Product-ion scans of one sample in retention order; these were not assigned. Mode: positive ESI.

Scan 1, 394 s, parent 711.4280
95.087: 0.010
134.981: 0.008
229.071: 0.009
596.468: 0.008
599.502: 0.009
653.421: 0.034
654.419: 0.010
655.434: 0.011
711.429: 1.000

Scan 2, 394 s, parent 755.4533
184.074: 0.056
697.453: 0.046
698.454: 0.031
755.453: 1.000

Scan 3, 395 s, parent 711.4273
183.098: 0.023
381.201: 0.022
433.216: 0.017
596.475: 0.028
597.480: 0.019
599.501: 0.017
653.419: 0.039
654.431: 0.019
711.427: 1.000

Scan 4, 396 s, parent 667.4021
199.091: 0.011
229.067: 0.013
232.052: 0.011
235.165: 0.008
381.207: 0.010
609.395: 0.058
610.405: 0.017
611.414: 0.011
667.402: 1.000

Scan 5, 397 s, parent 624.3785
291.936: 0.026
331.953: 0.023
393.969: 0.029
413.976: 0.038
415.972: 0.040
455.986: 0.023
475.991: 0.061
477.989: 0.060
478.990: 0.023
540.005: 0.150
541.008: 0.022
558.013: 0.051
565.371: 0.071
566.372: 0.022
622.028: 1.000
624.379: 0.597

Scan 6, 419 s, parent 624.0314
331.951: 0.038
393.969: 0.050
413.973: 0.020
415.974: 0.031
455.986: 0.036
475.990: 0.044
477.989: 0.041
540.005: 0.142
541.006: 0.038
558.017: 0.048
622.030: 1.000
624.030: 0.045

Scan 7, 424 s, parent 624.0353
331.954: 0.028
393.969: 0.033
413.979: 0.030
415.972: 0.033
455.992: 0.029
475.992: 0.051
477.989: 0.069
540.007: 0.159
541.009: 0.020
558.015: 0.058
622.029: 1.000
624.031: 0.027

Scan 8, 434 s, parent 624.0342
331.952: 0.026
393.970: 0.042
413.977: 0.030
415.974: 0.023
455.986: 0.032
475.995: 0.044
477.988: 0.062
540.006: 0.128
541.008: 0.029
558.015: 0.047
622.029: 1.000
624.034: 0.022

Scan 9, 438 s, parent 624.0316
331.954: 0.024
351.959: 0.024
393.972: 0.044
413.975: 0.029
455.984: 0.035
475.994: 0.039
477.987: 0.059
540.005: 0.152
558.015: 0.031
622.029: 1.000
624.032: 0.033

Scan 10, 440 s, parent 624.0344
331.953: 0.027
393.971: 0.059
413.975: 0.042
415.971: 0.029
455.985: 0.025
475.993: 0.040
477.988: 0.096
540.006: 0.186
541.000: 0.026
558.017: 0.073
622.029: 1.000
624.036: 0.036

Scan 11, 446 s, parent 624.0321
331.952: 0.028
353.953: 0.022
393.970: 0.055
413.975: 0.033
415.973: 0.023
455.986: 0.033
475.991: 0.046
477.989: 0.084
540.005: 0.155
541.009: 0.032
558.016: 0.050
622.028: 1.000
624.032: 0.039

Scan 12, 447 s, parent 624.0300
289.942: 0.024
331.956: 0.032
351.959: 0.029
393.970: 0.035
413.977: 0.025
415.972: 0.039
455.988: 0.044
475.993: 0.048
477.989: 0.079
540.006: 0.186
541.005: 0.025
558.015: 0.065
622.029: 1.000
624.033: 0.039

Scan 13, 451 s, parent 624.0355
331.952: 0.048
351.960: 0.025
393.970: 0.037
413.978: 0.024
415.971: 0.031
455.988: 0.045
475.992: 0.034
477.988: 0.073
540.006: 0.168
541.009: 0.021
558.017: 0.049
622.029: 1.000
624.033: 0.040

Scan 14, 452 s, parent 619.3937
169.028: 0.062
248.977: 0.063
268.980: 0.067
274.925: 0.068
291.940: 0.078
309.952: 0.099
331.952: 0.114
351.959: 0.226
353.956: 0.085
373.959: 0.095
391.974: 0.073
393.968: 0.250
411.981: 0.072
413.977: 0.196
415.969: 0.150
416.961: 0.082
455.987: 0.161
457.980: 0.129
475.993: 0.259
477.990: 0.402
478.983: 0.069
507.403: 0.076
540.006: 1.000
541.002: 0.088
558.017: 0.335

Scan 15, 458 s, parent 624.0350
331.951: 0.028
393.970: 0.024
413.976: 0.037
415.973: 0.022
455.984: 0.043
475.992: 0.033
477.988: 0.059
540.006: 0.141
558.016: 0.051
622.029: 1.000
624.027: 0.030

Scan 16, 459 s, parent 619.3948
125.995: 0.086
269.998: 0.084
291.939: 0.150
331.952: 0.268
333.948: 0.130
349.966: 0.093
351.958: 0.104
353.953: 0.093
373.955: 0.090
393.970: 0.275
395.966: 0.114
413.976: 0.255
415.972: 0.188
455.985: 0.181
475.991: 0.232
477.987: 0.349
478.990: 0.128
507.402: 0.198
540.005: 1.000
541.007: 0.073
558.016: 0.373

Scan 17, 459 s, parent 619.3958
229.917: 0.076
269.933: 0.112
274.929: 0.065
289.944: 0.198
290.923: 0.170
329.960: 0.146
331.954: 0.139
351.957: 0.163
353.957: 0.104
373.963: 0.090
393.970: 0.240
413.975: 0.147
415.975: 0.110
455.986: 0.204
457.980: 0.084
475.992: 0.220
477.989: 0.405
493.990: 0.076
507.402: 0.231
508.405: 0.088
520.002: 0.071
540.005: 1.000
541.010: 0.095
558.016: 0.409

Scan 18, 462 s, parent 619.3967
289.945: 0.149
292.921: 0.081
331.956: 0.220
349.967: 0.101
351.959: 0.226
352.937: 0.086
353.953: 0.091
373.962: 0.091
393.970: 0.338
395.969: 0.084
413.973: 0.206
415.973: 0.173
455.984: 0.235
457.986: 0.110
475.994: 0.231
477.986: 0.649
507.402: 0.198
508.403: 0.111
540.004: 1.000
541.004: 0.185
558.018: 0.509
602.012: 0.096

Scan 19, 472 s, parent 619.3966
125.991: 0.098
149.131: 0.117
167.937: 0.102
204.972: 0.094
239.238: 0.098
248.977: 0.091
269.935: 0.097
287.946: 0.100
290.926: 0.116
291.935: 0.190
329.957: 0.102
331.950: 0.147
333.947: 0.121
351.959: 0.102
393.969: 0.446
413.978: 0.227
415.972: 0.278
416.959: 0.107
455.986: 0.270
457.981: 0.226
475.994: 0.364
477.989: 0.493
478.998: 0.114
507.399: 0.519
508.406: 0.133
540.006: 1.000
541.010: 0.093
558.017: 0.373

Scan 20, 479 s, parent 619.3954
125.993: 0.056
149.131: 0.102
195.135: 0.058
269.937: 0.092
274.934: 0.081
287.951: 0.055
289.946: 0.060
290.931: 0.067
291.936: 0.088
329.958: 0.064
331.957: 0.101
351.961: 0.083
353.959: 0.086
373.965: 0.075
391.977: 0.059
393.969: 0.222
394.972: 0.060
413.974: 0.119
415.971: 0.142
455.985: 0.203
475.992: 0.227
476.999: 0.060
477.988: 0.266
507.401: 0.210
508.405: 0.055
540.005: 1.000
541.006: 0.067
558.014: 0.239

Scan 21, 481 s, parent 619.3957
125.992: 0.083
149.128: 0.101
169.027: 0.067
195.138: 0.079
269.935: 0.069
274.929: 0.099
287.946: 0.098
289.943: 0.150
290.931: 0.067
291.941: 0.096
331.953: 0.144
333.951: 0.088
349.963: 0.110
351.961: 0.172
352.945: 0.086
393.970: 0.373
413.977: 0.131
415.970: 0.282
455.987: 0.276
456.988: 0.071
475.996: 0.188
477.989: 0.349
507.399: 0.266
508.405: 0.086
509.408: 0.066
540.005: 1.000
541.007: 0.107
558.015: 0.377

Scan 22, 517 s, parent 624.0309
289.943: 0.023
331.953: 0.025
393.969: 0.043
413.977: 0.025
415.970: 0.033
475.992: 0.038
477.990: 0.052
540.005: 0.126
558.014: 0.047
622.029: 1.000
624.035: 0.027

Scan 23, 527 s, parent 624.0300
331.951: 0.021
351.961: 0.032
393.968: 0.032
455.984: 0.046
475.991: 0.045
477.986: 0.074
540.005: 0.189
541.005: 0.022
558.014: 0.049
622.029: 1.000
624.036: 0.023

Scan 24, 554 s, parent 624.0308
269.940: 0.022
351.961: 0.024
353.954: 0.025
373.969: 0.029
393.968: 0.043
413.975: 0.036
415.970: 0.034
455.989: 0.026
475.994: 0.036
477.987: 0.061
540.004: 0.172
541.007: 0.021
558.016: 0.052
622.028: 1.000
624.032: 0.040

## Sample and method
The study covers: Blanks, Standards, Soil
Material: soil
Data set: 3D Nightshades Soils, Blanks, Standards
MassIVE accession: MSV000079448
